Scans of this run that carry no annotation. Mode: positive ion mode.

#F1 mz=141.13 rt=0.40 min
105.069(6)
123.080(45)
123.117(100)
141.127(61)

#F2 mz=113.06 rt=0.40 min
113.024(13)
113.060(100)
113.096(73)

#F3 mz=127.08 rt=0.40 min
109.029(3)
109.065(39)
109.101(100)

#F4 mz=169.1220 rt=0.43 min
105.070(6)
107.086(100)
109.065(5)
109.101(20)
111.081(3)
123.081(3)
123.117(17)
133.101(8)
141.054(4)
151.112(41)
151.148(3)
169.122(11)

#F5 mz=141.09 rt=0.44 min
113.061(6)
123.044(9)
123.080(41)
123.117(100)
141.091(51)

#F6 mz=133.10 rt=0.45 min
105.070(100)
115.054(3)
117.070(2)
131.085(3)
133.101(82)

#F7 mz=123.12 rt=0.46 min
105.034(24)
105.045(6)
105.070(1)
108.057(5)
123.117(100)

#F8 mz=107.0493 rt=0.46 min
105.045(13)
105.070(64)
105.096(1)
107.049(100)

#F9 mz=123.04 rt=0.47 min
105.034(100)
105.070(8)
108.057(8)
121.101(4)

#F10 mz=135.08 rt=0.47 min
105.070(10)
107.049(16)
107.086(100)
109.065(5)
117.070(4)
119.085(11)
135.081(23)

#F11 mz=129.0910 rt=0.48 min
101.060(27)
111.044(8)
111.081(100)
111.117(16)
129.091(71)

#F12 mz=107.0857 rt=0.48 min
105.045(11)
105.070(47)
107.086(100)

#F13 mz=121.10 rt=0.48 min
103.055(18)
105.045(3)
105.070(48)
119.086(6)
121.101(100)

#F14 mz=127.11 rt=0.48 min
109.029(7)
109.065(32)
109.101(100)
127.112(31)

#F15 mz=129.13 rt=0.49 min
101.060(37)
111.044(16)
111.081(100)
111.117(17)

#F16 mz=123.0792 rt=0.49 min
105.034(47)
123.080(100)

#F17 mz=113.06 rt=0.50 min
112.984(3)
113.023(16)
113.035(3)
113.060(100)
113.096(66)

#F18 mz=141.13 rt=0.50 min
123.044(5)
123.080(47)
123.117(100)
141.127(30)

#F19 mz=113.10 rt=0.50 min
113.023(16)
113.060(100)
113.096(84)

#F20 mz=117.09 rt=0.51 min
104.183(11)
108.210(10)
112.297(9)
115.054(100)
117.091(68)

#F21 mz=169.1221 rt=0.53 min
105.070(5)
107.086(100)
109.065(6)
109.101(21)
123.081(2)
123.117(23)
133.101(7)
141.055(4)
151.112(39)
169.122(11)

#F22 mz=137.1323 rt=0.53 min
109.065(73)
109.101(21)
119.049(3)
119.086(3)
137.132(100)

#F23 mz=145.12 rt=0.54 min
100.112(52)
100.967(3)
103.956(10)
104.009(3)
113.964(11)
115.954(3)
116.973(4)
117.969(3)
117.976(7)
118.073(4)
118.967(2)
120.965(7)
121.966(73)
122.019(100)
128.951(3)
131.974(5)
133.965(3)

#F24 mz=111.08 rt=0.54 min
101.001(3)
102.957(21)
106.015(3)
109.010(2)
111.081(100)

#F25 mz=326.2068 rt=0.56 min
116.071(13)
126.055(3)
183.149(30)
211.144(16)
213.123(100)

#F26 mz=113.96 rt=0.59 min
108.958(2)
113.964(100)

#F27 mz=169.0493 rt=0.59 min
105.070(5)
107.086(15)
109.029(28)
109.065(7)
109.101(4)
111.008(6)
111.044(9)
123.081(13)
123.117(4)
125.060(7)
126.031(15)
133.065(5)
141.054(100)
151.039(2)
151.075(10)
151.111(5)
154.026(7)
169.049(74)

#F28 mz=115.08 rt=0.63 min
114.964(2)
114.966(3)
114.972(18)
115.054(6)
115.076(100)
115.095(15)

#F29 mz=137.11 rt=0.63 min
109.065(11)
109.101(2)
119.049(2)
122.036(2)
137.107(100)

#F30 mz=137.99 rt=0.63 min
110.068(3)
114.971(100)
116.966(2)
120.045(6)
121.065(13)
137.987(62)

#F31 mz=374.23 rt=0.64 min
130.050(3)
148.060(22)
199.180(100)
215.139(3)
227.175(12)
261.144(30)

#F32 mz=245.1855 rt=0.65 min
125.096(7)
129.102(11)
132.102(100)
147.113(6)
183.868(3)
199.180(34)
245.186(44)

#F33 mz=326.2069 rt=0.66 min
116.071(12)
126.055(3)
183.149(32)
211.144(17)
213.123(100)

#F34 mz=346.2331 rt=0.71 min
116.071(9)
120.066(7)
144.080(5)
158.097(18)
168.081(4)
187.108(11)
187.144(21)
199.180(100)
201.124(11)
203.120(9)
215.104(3)
215.139(27)
227.175(12)
233.149(14)
247.128(7)
328.223(3)

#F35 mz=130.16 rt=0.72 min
102.014(1)
103.055(1)
111.968(1)
113.964(21)
120.024(4)
130.159(100)

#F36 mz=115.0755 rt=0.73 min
101.851(2)
112.131(2)
115.075(100)

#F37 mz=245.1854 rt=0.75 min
120.081(5)
125.096(8)
132.102(100)
150.847(4)
199.180(33)
245.185(46)

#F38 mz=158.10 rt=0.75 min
102.091(2)
106.992(57)
111.968(6)
125.003(71)
130.065(3)
140.034(3)
142.986(14)
143.073(20)
158.096(100)

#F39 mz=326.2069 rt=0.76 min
116.071(12)
126.055(3)
183.149(30)
211.144(17)
213.123(100)

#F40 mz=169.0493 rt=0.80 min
107.086(8)
109.029(30)
109.065(6)
109.101(2)
111.008(5)
111.044(8)
123.080(7)
123.117(2)
125.060(4)
126.031(18)
141.054(100)
151.039(2)
151.075(4)
151.112(3)
154.026(5)
169.049(73)

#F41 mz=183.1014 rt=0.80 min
101.060(6)
105.070(5)
109.065(5)
109.101(17)
113.964(62)
119.086(23)
123.044(14)
123.080(67)
125.060(94)
127.075(17)
131.974(11)
137.096(72)
140.047(4)
141.091(13)
141.958(19)
141.977(7)
147.080(29)
155.070(5)
155.106(35)
159.969(10)
165.091(100)
183.102(72)

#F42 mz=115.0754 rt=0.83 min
114.971(23)
115.039(3)
115.055(4)
115.076(100)
115.095(24)

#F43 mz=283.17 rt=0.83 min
133.086(100)
151.096(3)
156.076(2)
165.090(3)
177.112(13)
205.121(3)
225.109(4)
239.148(2)
265.018(3)
265.141(50)

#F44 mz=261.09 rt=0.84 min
120.081(2)
142.065(4)
145.076(22)
149.023(4)
170.060(47)
188.070(100)

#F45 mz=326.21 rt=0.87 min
116.071(14)
126.055(4)
183.149(32)
211.144(16)
213.123(100)

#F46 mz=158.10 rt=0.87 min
106.992(36)
111.968(3)
125.003(47)
130.065(3)
142.986(13)
143.073(22)
158.096(100)

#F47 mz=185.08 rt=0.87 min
107.086(11)
109.065(6)
110.036(7)
111.081(5)
114.957(5)
116.965(7)
117.980(4)
121.101(12)
123.117(4)
125.060(36)
125.096(7)
139.039(4)
139.075(5)
139.112(8)
149.096(8)
153.054(100)
154.062(27)
167.070(4)
167.106(13)
168.080(6)
170.057(9)
185.081(41)

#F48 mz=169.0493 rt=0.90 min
107.086(5)
109.029(30)
109.065(4)
111.008(6)
111.044(7)
123.081(5)
125.060(6)
126.031(18)
141.054(100)
151.075(3)
151.112(2)
154.026(7)
169.049(79)

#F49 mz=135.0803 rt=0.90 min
105.070(8)
107.049(9)
107.086(100)
109.065(4)
113.964(2)
117.070(2)
119.086(6)
135.081(30)

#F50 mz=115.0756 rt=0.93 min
114.971(19)
115.039(3)
115.054(3)
115.076(100)
115.095(56)
115.123(2)

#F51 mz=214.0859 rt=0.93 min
117.966(2)
130.065(3)
154.065(43)
155.106(3)
167.073(3)
168.081(100)
169.088(6)
170.096(6)
172.075(8)
196.076(11)
214.086(22)

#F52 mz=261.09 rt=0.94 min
142.065(4)
145.076(23)
149.023(4)
170.060(55)
188.070(100)

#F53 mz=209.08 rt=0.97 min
107.086(10)
109.065(8)
109.102(8)
116.967(7)
121.101(9)
123.081(20)
125.060(7)
133.101(8)
149.059(7)
149.096(12)
149.132(7)
151.075(8)
151.112(16)
153.091(8)
167.070(100)
167.143(8)
177.054(10)
181.086(7)
191.106(9)
194.057(14)
203.937(11)
209.078(88)

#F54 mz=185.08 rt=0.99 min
107.086(4)
110.036(6)
111.044(2)
114.956(2)
116.966(7)
121.101(7)
125.060(32)
125.096(3)
139.039(3)
139.112(4)
149.096(5)
153.054(100)
154.062(29)
167.070(2)
167.107(7)
168.080(7)
170.057(6)
185.081(43)

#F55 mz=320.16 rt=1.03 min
104.053(7)
113.071(5)
116.071(41)
120.081(41)
127.087(44)
133.031(3)
143.118(18)
150.058(15)
155.081(14)
159.112(2)
161.074(5)
161.118(2)
171.112(5)
173.092(100)
177.102(3)
188.070(5)
205.096(3)
207.079(8)
217.133(3)
219.957(5)
263.139(7)
302.150(2)

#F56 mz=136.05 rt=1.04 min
107.086(34)
108.089(100)
121.065(32)
128.986(41)
136.047(89)

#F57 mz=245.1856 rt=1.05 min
125.096(5)
132.102(100)
185.008(3)
190.037(4)
195.101(4)
199.180(24)
245.185(60)

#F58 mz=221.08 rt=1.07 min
105.034(3)
107.086(2)
110.071(3)
111.081(8)
119.086(3)
121.065(3)
137.096(3)
153.091(3)
162.055(9)
165.090(2)
175.027(2)
175.087(3)
175.148(3)
176.070(100)
179.105(2)
192.952(2)
193.159(7)
194.942(3)
197.940(3)
203.180(3)
204.065(10)
221.078(65)

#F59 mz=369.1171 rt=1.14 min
119.049(4)
127.039(5)
145.028(9)
147.044(8)
175.039(41)
177.054(32)
207.065(100)

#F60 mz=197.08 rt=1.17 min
107.086(5)
109.065(2)
109.102(2)
119.086(2)
125.060(28)
133.101(6)
135.117(9)
137.060(2)
137.096(5)
149.060(2)
151.039(100)
151.075(6)
151.111(3)
161.096(6)
179.070(43)
179.106(20)
182.057(3)
197.080(15)

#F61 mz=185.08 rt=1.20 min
107.086(8)
109.065(5)
110.037(4)
114.956(8)
115.964(4)
116.965(8)
116.973(3)
117.980(6)
121.065(4)
121.101(14)
123.117(6)
125.060(38)
125.096(3)
139.039(4)
139.111(10)
149.096(5)
153.054(100)
154.062(28)
167.070(5)
167.107(10)
170.057(8)
185.081(43)

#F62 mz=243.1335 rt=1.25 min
123.081(4)
129.066(38)
130.086(3)
132.102(91)
139.982(6)
141.066(7)
144.101(6)
149.096(4)
169.133(5)
196.938(4)
197.128(100)
207.137(6)
219.952(3)
243.134(4)

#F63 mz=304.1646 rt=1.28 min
111.117(2)
116.071(4)
127.087(6)
130.065(10)
131.082(3)
132.081(13)
144.081(27)
146.060(6)
146.117(5)
159.091(62)
170.060(14)
188.070(100)
205.097(51)
259.144(5)
286.127(5)
287.139(27)

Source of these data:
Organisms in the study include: Homo sapiens, Felis catus
Acquired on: qExactive
Method: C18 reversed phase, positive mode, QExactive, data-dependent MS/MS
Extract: 70% methanol swab extract
Dataset: Fermentation Festival Samples GNPS
